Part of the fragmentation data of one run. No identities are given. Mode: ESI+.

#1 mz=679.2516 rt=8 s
337.1042/51%  338.1062/11%  365.1357/100%  366.1384/16%
367.1449/5%

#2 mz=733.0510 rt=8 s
131.0007/36%  149.0122/39%  167.0222/19%  377.0173/33%
386.0228/6%  397.0305/6%  602.0189/9%  622.0283/100%
623.0240/18%  644.0117/13%

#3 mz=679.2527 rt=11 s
337.1042/51%  338.1060/11%  365.1359/100%  366.1381/23%

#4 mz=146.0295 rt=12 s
77.0388/12%  84.0815/100%  85.0864/8%  95.0473/5%
105.0446/16%

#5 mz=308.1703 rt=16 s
84.0803/1%  85.0289/3%  104.1070/27%  109.0284/2%
127.0392/3%  130.0504/2%  145.0498/5%  187.0602/2%
225.1227/1%  308.1702/100%

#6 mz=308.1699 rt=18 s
85.0296/3%  97.0291/3%  99.0446/2%  104.1074/27%
109.0279/2%  127.0389/4%  130.0499/4%  145.0505/4%
191.0387/1%  308.1700/100%

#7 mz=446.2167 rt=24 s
86.0973/63%  129.1029/4%  132.1022/100%  133.1061/7%
149.0596/18%  176.0784/3%  197.0887/3%  221.1048/3%
230.1132/3%  254.1645/4%

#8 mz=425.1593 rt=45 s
104.0537/20%  146.0623/20%  164.0709/20%  180.0761/69%
194.0638/100%  212.0727/26%  242.1039/25%  290.1065/57%
311.1037/40%  371.1229/19%

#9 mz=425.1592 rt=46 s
156.0654/20%  180.0757/49%  194.0635/100%  212.0741/39%
242.1036/33%  258.0960/18%  263.1032/25%  272.0945/25%
290.1057/60%  311.1059/30%

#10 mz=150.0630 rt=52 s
77.0399/14%  95.0492/27%  105.0347/100%  106.0420/6%

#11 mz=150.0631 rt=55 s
77.0387/17%  95.0495/39%  105.0366/100%  106.0404/10%
150.0632/5%

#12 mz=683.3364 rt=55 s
277.1904/49%  305.1874/49%  307.2022/44%  317.1866/33%
335.1970/44%  365.1367/45%  366.1386/65%  437.2399/91%
449.2382/55%  467.2490/100%

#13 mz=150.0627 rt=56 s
77.0401/19%  78.0429/3%  95.0498/31%  96.0516/3%
105.0352/100%  106.0436/8%

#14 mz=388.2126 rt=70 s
116.0706/8%  164.1075/10%  212.1284/16%  229.1563/5%
230.1386/100%  231.1437/5%  248.1492/7%  307.1663/33%
355.1886/24%  373.1977/6%

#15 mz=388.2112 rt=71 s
116.0718/10%  164.1068/12%  194.1163/6%  212.1277/17%
229.1548/7%  230.1386/100%  248.1481/5%  307.1653/30%
355.1859/27%  373.1993/5%

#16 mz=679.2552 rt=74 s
243.0970/2%  337.1054/57%  338.1094/11%  339.1101/2%
365.1363/100%  366.1392/22%  367.1418/4%

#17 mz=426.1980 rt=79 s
123.0449/3%  134.0703/12%  139.0394/7%  180.0763/100%
181.0799/11%  214.1080/4%  293.1606/5%  321.1557/3%
389.1729/5%  390.1739/4%

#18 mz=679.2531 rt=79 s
337.1044/53%  338.1060/11%  365.1369/100%  366.1400/22%
367.1414/4%

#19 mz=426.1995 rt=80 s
123.0445/13%  134.0706/12%  139.0395/43%  140.0441/7%
147.0445/8%  165.0570/6%  180.0768/100%  181.0782/11%
207.0650/6%  389.1687/6%

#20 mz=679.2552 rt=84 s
291.0828/3%  337.1055/45%  338.1087/12%  339.1143/3%
365.0707/2%  365.1364/100%  366.1377/19%  367.1433/4%
423.1465/2%  622.0257/2%

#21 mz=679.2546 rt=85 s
337.1056/51%  338.1093/12%  365.1368/100%  366.1411/19%
367.1417/4%

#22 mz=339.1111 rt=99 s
105.0348/37%  110.0707/5%  120.0810/7%  149.0134/8%
156.0780/7%  163.0755/34%  180.0797/6%  271.0748/18%
315.0621/7%  337.1062/100%

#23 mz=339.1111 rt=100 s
105.0336/16%  121.0860/5%  134.0703/6%  149.0128/8%
163.0753/26%  180.0716/5%  247.0568/5%  253.0605/5%
271.0774/20%  337.1047/100%

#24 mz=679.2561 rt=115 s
337.1066/49%  338.1079/12%  339.1086/2%  365.1363/100%
366.1419/23%  367.1416/2%  467.1909/3%  513.1451/3%

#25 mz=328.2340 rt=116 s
105.0344/40%  141.1027/3%  149.0601/100%  199.0238/5%
235.0494/6%  280.1658/20%  281.1712/4%

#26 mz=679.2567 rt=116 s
337.0524/2%  337.1063/54%  338.1095/10%  365.1376/100%
366.1422/22%  367.1478/3%

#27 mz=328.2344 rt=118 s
89.0603/5%  105.0343/28%  133.0879/3%  141.1039/7%
149.0601/100%  217.0385/6%  280.1662/19%  281.1660/5%
326.1757/5%

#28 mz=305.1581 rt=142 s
149.0599/100%  150.0634/10%  163.0756/20%  185.0810/15%
187.0960/16%  209.0791/17%  216.1485/10%  233.0786/15%
245.1863/62%  263.1389/14%

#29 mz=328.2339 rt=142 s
70.0661/16%  86.0988/6%  105.0336/46%  116.0706/16%
149.0600/100%  181.1375/4%  183.1491/19%  209.1273/12%
217.0740/4%

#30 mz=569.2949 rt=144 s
164.1075/12%  196.1339/25%  230.1396/9%  245.1867/15%
323.1976/100%  324.2012/20%  353.2088/17%  371.2193/23%
389.2301/15%  533.2733/8%

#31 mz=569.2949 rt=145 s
164.1076/13%  196.1338/23%  230.1390/9%  245.1870/13%
323.1980/100%  324.2011/21%  353.2085/14%  371.2190/19%
389.2305/13%  533.2733/7%

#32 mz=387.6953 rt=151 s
110.0718/74%  120.0817/100%  144.1032/17%  171.0771/16%
176.1084/19%  212.1247/15%  230.1388/15%  239.1154/22%
257.1271/47%  323.1977/18%

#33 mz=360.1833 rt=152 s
70.0667/11%  103.0391/13%  105.0339/79%  116.0710/11%
139.0746/21%  163.0760/100%  164.0806/9%  191.0711/20%
208.0943/13%  209.0563/8%

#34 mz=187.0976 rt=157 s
67.0568/10%  79.0557/34%  81.0715/23%  82.0758/7%
93.0719/10%  95.0503/8%  95.0867/100%  96.0913/8%
105.0707/39%  123.0812/72%

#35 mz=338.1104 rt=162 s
86.0981/33%  124.0759/39%  151.0084/25%  180.0804/31%
183.1157/25%  247.0930/26%  262.1366/25%  291.1382/44%
321.1424/27%  338.1104/100%

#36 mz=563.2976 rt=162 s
178.1224/43%  236.1305/37%  272.1517/100%  283.1165/47%
290.1636/34%  337.1066/23%  349.2148/51%  377.2099/21%
449.2438/45%  509.2610/42%

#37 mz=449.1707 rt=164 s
128.1088/6%  130.0656/18%  156.0819/8%  183.0927/30%
184.0766/77%  185.0801/12%  188.0713/8%  196.1355/6%
229.0987/100%  230.1021/14%

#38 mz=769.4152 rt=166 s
277.1931/56%  305.1886/55%  307.2041/69%  317.1873/36%
335.1990/74%  404.2583/31%  434.2683/33%  523.3173/91%
553.3285/100%  554.3314/34%

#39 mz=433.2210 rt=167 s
116.0716/9%  170.0826/16%  178.1235/10%  194.1196/14%
212.1289/9%  254.1405/10%  272.1514/100%  273.1538/14%
379.1896/21%  397.1989/18%

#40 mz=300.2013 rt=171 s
99.0439/21%  123.1180/16%  142.1234/100%  143.0959/32%
145.0492/29%  159.0658/25%  167.0369/21%  181.0532/15%
202.1089/59%  216.1242/29%

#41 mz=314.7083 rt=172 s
105.0345/37%  106.0381/3%  149.0609/100%  150.0643/10%

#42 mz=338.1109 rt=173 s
70.0675/74%  84.0457/37%  84.9603/33%  181.0510/100%
181.0985/96%  209.0908/35%  237.0298/32%  303.1227/40%
331.1237/48%  338.1088/53%

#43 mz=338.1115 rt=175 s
70.0671/60%  84.0445/31%  84.9610/53%  175.1236/36%
181.0992/99%  209.0954/50%  285.1129/35%  303.1229/84%
331.1169/100%  338.1117/77%

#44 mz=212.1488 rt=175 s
70.0675/74%  98.0614/67%  105.0354/43%  114.0924/78%
138.1294/100%  149.0609/25%  154.0761/58%  155.1553/19%
183.1489/40%  212.1483/28%

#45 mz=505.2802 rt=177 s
86.0975/13%  135.0448/13%  144.1029/100%  213.1271/11%
257.1871/21%  258.0637/11%  285.1824/9%  328.1788/12%
346.1909/19%  487.2639/10%

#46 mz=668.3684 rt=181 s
196.1347/30%  230.1410/15%  277.1940/58%  305.1888/30%
307.2043/24%  335.2007/17%  422.2703/100%  423.2725/26%
434.2698/23%  452.2806/50%

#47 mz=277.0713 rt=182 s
86.0975/19%  103.0543/8%  105.0364/7%  107.0514/7%
120.0822/100%  123.1168/6%  124.0895/8%  126.0571/13%
181.1253/6%  235.0890/6%

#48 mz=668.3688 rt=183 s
196.1332/15%  213.1248/18%  277.1941/65%  305.1888/35%
307.2046/18%  422.2698/100%  423.2729/33%  434.2697/16%
452.2822/42%  622.0349/17%

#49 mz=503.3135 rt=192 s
87.0456/10%  89.0616/100%  90.0644/7%  116.0724/7%
133.0878/94%  134.0913/8%  177.1134/28%  213.1269/6%
257.1044/5%  500.2041/5%

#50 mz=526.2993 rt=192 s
70.0672/3%  86.0971/2%  116.0726/5%  175.0919/4%
181.0517/5%  203.0874/5%  213.1262/54%  214.1285/5%
526.2993/100%

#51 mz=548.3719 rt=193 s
86.0986/11%  89.0633/9%  116.0736/8%  133.0884/15%
213.1261/100%  214.1304/9%  307.1530/10%  337.1098/27%
338.1110/9%  548.3727/9%

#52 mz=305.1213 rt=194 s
70.0673/9%  100.0237/30%  105.0027/15%  146.0284/100%
149.0602/7%  194.1211/6%  208.1096/7%  217.1144/14%
226.1184/6%  240.1125/10%

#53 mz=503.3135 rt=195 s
99.0454/19%  173.0563/13%  181.0523/39%  183.0968/14%
184.0778/53%  188.0716/11%  213.1289/14%  229.1007/100%
230.1032/18%  257.0949/11%

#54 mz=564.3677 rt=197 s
87.0465/6%  89.0617/67%  133.0878/100%  134.0913/8%
177.1146/43%  213.1268/6%  221.1417/9%  249.1157/5%
547.3419/20%  548.3464/7%

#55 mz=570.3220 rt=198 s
70.0674/4%  116.0723/6%  146.0650/4%  213.1264/100%
214.1294/11%  217.1033/9%  245.0989/18%  249.1158/7%
307.1555/4%  570.3260/50%

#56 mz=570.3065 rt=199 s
70.0678/3%  116.0723/8%  146.0652/5%  213.1261/100%
214.1295/11%  217.1035/8%  227.0878/3%  245.0988/17%
246.1010/3%  249.1141/3%

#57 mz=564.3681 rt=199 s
89.0611/51%  133.0877/100%  136.0777/18%  177.1137/39%
181.0519/33%  213.1259/83%  249.1141/41%  267.1622/37%
319.1102/20%  547.3437/18%

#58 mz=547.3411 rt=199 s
99.0467/32%  133.0885/33%  213.1263/100%  227.1046/22%
267.1610/48%  275.1289/19%  293.1413/24%  319.1094/24%
337.1087/71%  338.1149/25%

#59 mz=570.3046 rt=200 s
70.0672/4%  116.0726/8%  136.0776/2%  146.0651/7%
199.0928/2%  213.1260/100%  214.1298/11%  217.1035/9%
227.0883/3%  245.0987/16%

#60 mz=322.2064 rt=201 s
93.0721/6%  119.0871/6%  121.0667/100%  122.0717/9%
123.0809/5%  137.0615/5%  163.0746/5%  181.0531/33%
320.1884/5%  322.2069/13%

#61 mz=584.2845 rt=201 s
116.0723/8%  151.0409/4%  213.1265/100%  214.1294/7%
231.0826/6%  233.0978/4%  261.0934/4%  267.1602/56%
268.1629/12%  337.1093/6%

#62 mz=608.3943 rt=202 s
87.0460/6%  89.0616/52%  133.0878/100%  134.0910/7%
177.1144/41%  221.1412/9%  267.1605/15%  591.3690/20%
592.3715/7%  608.3917/9%

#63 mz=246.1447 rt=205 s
79.0576/21%  81.0711/31%  83.0871/59%  97.1032/87%
107.0870/68%  125.0983/100%  135.0828/17%  171.1038/30%
189.1132/22%  227.1307/15%

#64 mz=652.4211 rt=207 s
89.0615/54%  133.0878/98%  177.1148/44%  213.1262/16%
221.1414/10%  337.1091/100%  338.1126/17%  635.3973/21%
636.3931/7%  652.4219/11%

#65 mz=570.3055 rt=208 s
70.0675/3%  116.0729/7%  146.0659/4%  151.0406/11%
167.0724/8%  213.1260/100%  214.1292/12%  217.1027/7%
227.0896/5%  245.0988/15%

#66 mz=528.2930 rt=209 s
70.0670/4%  86.0980/5%  116.0713/8%  175.0922/9%
181.0524/12%  203.0874/10%  213.1265/100%  214.1298/14%
337.1086/11%  338.1130/4%

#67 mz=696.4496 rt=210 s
89.0618/50%  131.0725/7%  133.0879/100%  134.0918/8%
175.0983/6%  177.1147/44%  221.1406/12%  679.4239/22%
680.4267/8%  696.4489/20%

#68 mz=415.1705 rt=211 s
189.0463/4%  209.0521/6%  227.0627/31%  228.0666/4%
245.0730/94%  246.0772/9%  263.0841/100%  264.0876/9%
281.0951/7%  415.1691/9%

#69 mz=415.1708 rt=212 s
189.0465/4%  209.0526/7%  227.0625/26%  228.0645/2%
245.0737/95%  246.0782/13%  263.0846/100%  264.0877/11%
281.0977/6%  415.1667/6%

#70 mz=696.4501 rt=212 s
89.0616/51%  133.0880/100%  177.1145/45%  181.0499/12%
213.1255/43%  381.1916/11%  511.2302/19%  679.4238/20%
694.3213/18%  696.4485/20%

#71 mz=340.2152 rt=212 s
105.0355/100%  121.0675/14%  153.0583/9%  163.0777/80%
181.0521/36%  184.1344/24%  222.1530/10%  252.0896/9%
263.0842/9%  338.1140/16%

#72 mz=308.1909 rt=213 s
103.0565/6%  105.0458/4%  119.0872/3%  121.0666/100%
122.0701/9%  148.0784/15%  181.0534/6%  194.0847/6%
289.1462/5%  291.1630/5%

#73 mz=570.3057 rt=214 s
70.0671/3%  116.0727/8%  146.0661/6%  199.0921/2%
213.1266/100%  214.1299/13%  217.1038/8%  227.0877/7%
245.0992/14%  249.1163/11%

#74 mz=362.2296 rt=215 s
73.0289/16%  80.0575/11%  87.0470/9%  89.0618/78%
105.0355/100%  106.0374/9%  133.0878/26%  163.0776/89%
164.0816/13%  231.0809/9%

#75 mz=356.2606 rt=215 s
86.0986/20%  98.0986/100%  99.1018/8%  100.1149/8%
127.1241/6%  155.1206/23%  183.1888/67%  184.1926/8%
211.1842/44%  243.1754/6%

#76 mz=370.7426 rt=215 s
89.0621/35%  133.0881/27%  156.0682/14%  170.0620/17%
194.1200/19%  212.1304/100%  213.1317/14%  240.1260/21%
301.0999/13%  368.2159/12%

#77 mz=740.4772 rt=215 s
89.0621/59%  133.0886/100%  175.1002/9%  177.1157/42%
181.0510/10%  213.1273/21%  221.1414/9%  723.4527/22%
724.4580/12%  740.4796/25%

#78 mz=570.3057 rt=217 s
70.0674/2%  116.0729/7%  146.0652/3%  171.0989/3%
199.0931/7%  213.1268/100%  214.1297/11%  217.1039/5%
227.0882/14%  245.0996/11%

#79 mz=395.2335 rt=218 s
89.0620/100%  124.0874/20%  133.0880/58%  177.1150/36%
204.0481/27%  204.1043/16%  236.0962/20%  393.1640/22%
393.1998/16%  393.2274/17%

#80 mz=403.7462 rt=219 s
89.0621/100%  133.0889/69%  144.1038/78%  216.1229/33%
218.1029/27%  226.1095/40%  251.0850/32%  277.1007/28%
285.1890/35%  381.2031/26%

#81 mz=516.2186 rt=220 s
122.0287/21%  145.1035/23%  147.1196/21%  159.1200/33%
255.2139/23%  279.2156/70%  297.2260/100%  298.2296/25%
395.1954/74%  499.1908/35%

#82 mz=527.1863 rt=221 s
140.0497/3%  153.0576/9%  154.0645/3%  155.0727/4%
181.0527/100%  182.0564/11%  185.0841/22%  199.0636/4%
325.0979/6%  343.1083/3%

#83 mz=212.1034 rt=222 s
77.0414/6%  95.0516/10%  105.0361/100%  106.0395/10%
149.0625/49%  150.0660/6%

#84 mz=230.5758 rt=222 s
77.0417/6%  95.0518/11%  105.0362/100%  106.0397/11%
149.0621/54%  150.0659/11%  160.9942/9%  179.0051/22%
197.0152/35%  215.0270/53%

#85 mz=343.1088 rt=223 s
105.0357/29%  140.0492/15%  153.0564/11%  155.0747/3%
163.0789/33%  164.0816/4%  171.0679/5%  181.0527/100%
182.0548/8%  325.0968/4%

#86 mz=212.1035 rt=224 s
77.0409/7%  95.0515/11%  105.0360/100%  106.0388/10%
149.0622/46%  150.0661/6%

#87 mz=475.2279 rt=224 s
130.0674/11%  151.0422/11%  156.0836/5%  183.0949/21%
184.0789/50%  185.0826/7%  188.0739/11%  229.1014/100%
230.1045/16%  257.0973/5%

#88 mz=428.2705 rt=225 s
73.0319/19%  80.0572/19%  89.0627/100%  102.0702/37%
133.0885/73%  149.0984/10%  151.0426/13%  175.1158/10%
177.1132/18%  183.0956/11%

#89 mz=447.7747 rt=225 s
89.0620/100%  124.0830/20%  133.0884/86%  177.1155/72%
221.1422/19%  233.0771/28%  240.1178/17%  251.0841/24%
277.1027/22%  425.2335/20%

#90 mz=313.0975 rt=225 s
105.0356/32%  125.0620/3%  149.0624/100%  150.0665/4%
151.0423/21%

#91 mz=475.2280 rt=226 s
130.0672/13%  146.0619/4%  156.0836/4%  183.0950/21%
184.0789/54%  185.0822/8%  188.0736/10%  229.1012/100%
230.1044/16%  257.0963/5%

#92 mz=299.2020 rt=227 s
80.0517/10%  86.0996/9%  111.0838/11%  112.1127/15%
122.0987/15%  140.1097/100%  141.1122/8%  142.0855/8%
247.0902/10%  255.1181/9%

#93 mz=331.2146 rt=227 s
105.0357/25%  106.0392/2%  109.1030/2%  149.0627/100%
150.0653/7%  151.0413/3%  255.1159/3%  329.2001/3%
331.2155/38%

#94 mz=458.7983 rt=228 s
73.0318/18%  89.0619/92%  102.0692/20%  116.0739/30%
124.0832/18%  133.0887/100%  177.1150/39%  182.0374/22%
191.0426/21%  272.0721/22%

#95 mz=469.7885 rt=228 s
89.0622/66%  133.0883/100%  144.0814/26%  170.0634/37%
177.1147/60%  221.1415/16%  229.1597/29%  372.2660/16%
467.2711/54%  468.2775/19%

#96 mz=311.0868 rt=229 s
92.0519/18%  108.0468/33%  154.0643/10%  155.0718/8%
156.0146/41%  156.0797/100%  157.0826/7%  218.0269/8%
245.1080/11%  311.0868/20%

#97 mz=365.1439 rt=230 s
81.0728/26%  110.0743/37%  121.0677/20%  125.0629/24%
149.1001/25%  167.0702/22%  175.0816/20%  349.2083/46%
363.1824/40%  365.1428/100%

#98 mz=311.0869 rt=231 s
92.0518/22%  108.0468/37%  154.0641/10%  155.0715/8%
156.0146/39%  156.0800/100%  173.0613/8%  218.0267/7%
245.1083/11%  311.0873/15%

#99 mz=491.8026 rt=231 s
86.0994/18%  89.0626/95%  124.0845/17%  133.0888/100%
144.0813/22%  177.1154/47%  229.1008/23%  303.1467/41%
314.1642/28%  489.2722/52%

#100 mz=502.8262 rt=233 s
89.0619/81%  102.0695/17%  124.0831/16%  133.0887/100%
142.0885/18%  144.0811/12%  146.0972/11%  177.1166/38%
227.1795/26%  255.1759/33%

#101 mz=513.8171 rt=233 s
89.0620/93%  109.1031/16%  133.0888/100%  135.1190/17%
144.0812/16%  175.1538/15%  177.1163/49%  193.1616/27%
211.1740/26%  221.1430/18%

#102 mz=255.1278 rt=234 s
95.0877/5%  105.0358/68%  105.0731/5%  106.0410/10%
121.0322/15%  123.0844/5%  141.0973/9%  149.0627/100%
151.0806/8%  169.0893/6%

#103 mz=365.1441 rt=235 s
110.0746/22%  135.0821/25%  196.0900/21%  207.0584/34%
251.0820/29%  318.2149/24%  347.1866/26%  349.2065/42%
363.1838/49%  365.1448/100%

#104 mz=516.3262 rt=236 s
87.0479/20%  89.0628/100%  102.0704/34%  124.0832/32%
133.0892/97%  175.1510/21%  177.1143/20%  211.1754/22%
230.1429/21%  305.1406/43%

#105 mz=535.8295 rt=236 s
89.0621/90%  102.0702/23%  133.0884/100%  144.0803/20%
177.1170/53%  193.1265/23%  211.1368/20%  221.1424/18%
337.1102/20%  533.3028/36%

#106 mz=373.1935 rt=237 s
85.0303/24%  97.0312/18%  105.0716/19%  127.0419/15%
133.1039/31%  145.0518/15%  147.1197/100%  149.0618/20%
165.1302/21%  193.1264/45%

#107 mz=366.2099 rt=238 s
93.0473/4%  110.0737/100%  111.0773/5%  147.1185/6%
156.0801/44%  302.1936/20%  348.1968/5%  349.2050/4%
364.2215/3%  366.2086/11%

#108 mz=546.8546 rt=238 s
89.0617/51%  102.0691/9%  133.0890/93%  155.1026/12%
177.1155/37%  233.0831/14%  310.1649/28%  337.1120/100%
338.1167/13%  545.3011/11%

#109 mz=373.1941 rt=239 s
85.0314/31%  97.0316/19%  119.0873/17%  133.1053/46%
147.1199/100%  151.0784/18%  165.1306/20%  175.1167/21%
193.1267/63%  216.1273/20%

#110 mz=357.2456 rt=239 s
84.0835/100%  105.0349/30%  129.1055/47%  130.0882/96%
133.1039/26%  147.1171/54%  163.0787/55%  193.1271/16%
245.0885/17%  357.2504/17%

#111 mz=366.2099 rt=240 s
105.0724/9%  107.0882/10%  110.0740/100%  121.0675/13%
147.1197/9%  149.0630/9%  156.0804/42%  210.1207/9%
349.2043/11%  366.2058/15%

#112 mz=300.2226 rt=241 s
69.0733/8%  85.0316/100%  105.0363/7%  111.1197/10%
139.1154/11%  144.1053/17%  149.0622/18%  183.1090/6%
241.1460/8%  300.2215/15%

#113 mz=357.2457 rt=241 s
84.0836/100%  105.0355/36%  129.1050/54%  130.0889/71%
133.1012/12%  147.1183/66%  163.0779/39%  165.1301/12%
321.2240/25%  357.2411/16%

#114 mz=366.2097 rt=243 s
83.0627/3%  93.0473/4%  110.0734/100%  111.0775/4%
147.1200/8%  156.0802/34%  193.1256/4%  302.1920/27%
303.1942/4%  348.1982/9%

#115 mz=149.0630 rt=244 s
77.0414/21%  78.0446/4%  95.0519/33%  105.0379/100%
106.0399/10%  149.0627/17%

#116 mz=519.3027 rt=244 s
84.0836/33%  164.1115/40%  176.1100/29%  225.1286/15%
391.2674/29%  403.2683/24%  435.2583/100%  436.2635/30%
447.2590/21%  465.2719/40%

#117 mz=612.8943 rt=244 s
80.0579/14%  89.0622/67%  124.0838/16%  133.0888/100%
155.1020/15%  177.1163/53%  181.0524/14%  221.1439/18%
299.1514/13%  611.3388/24%

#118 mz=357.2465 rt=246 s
84.0834/100%  105.0369/8%  129.1050/55%  130.0890/55%
133.1040/8%  147.1187/47%  163.0789/8%  193.1264/11%
321.2244/28%  357.2459/10%

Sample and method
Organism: Homo sapiens
MS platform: maXis
Preparation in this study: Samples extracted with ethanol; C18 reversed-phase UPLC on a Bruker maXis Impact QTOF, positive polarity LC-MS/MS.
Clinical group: healthy late preterm infant
Method: C18 RP-UPLC maXis Impact positive mode
Material: feces
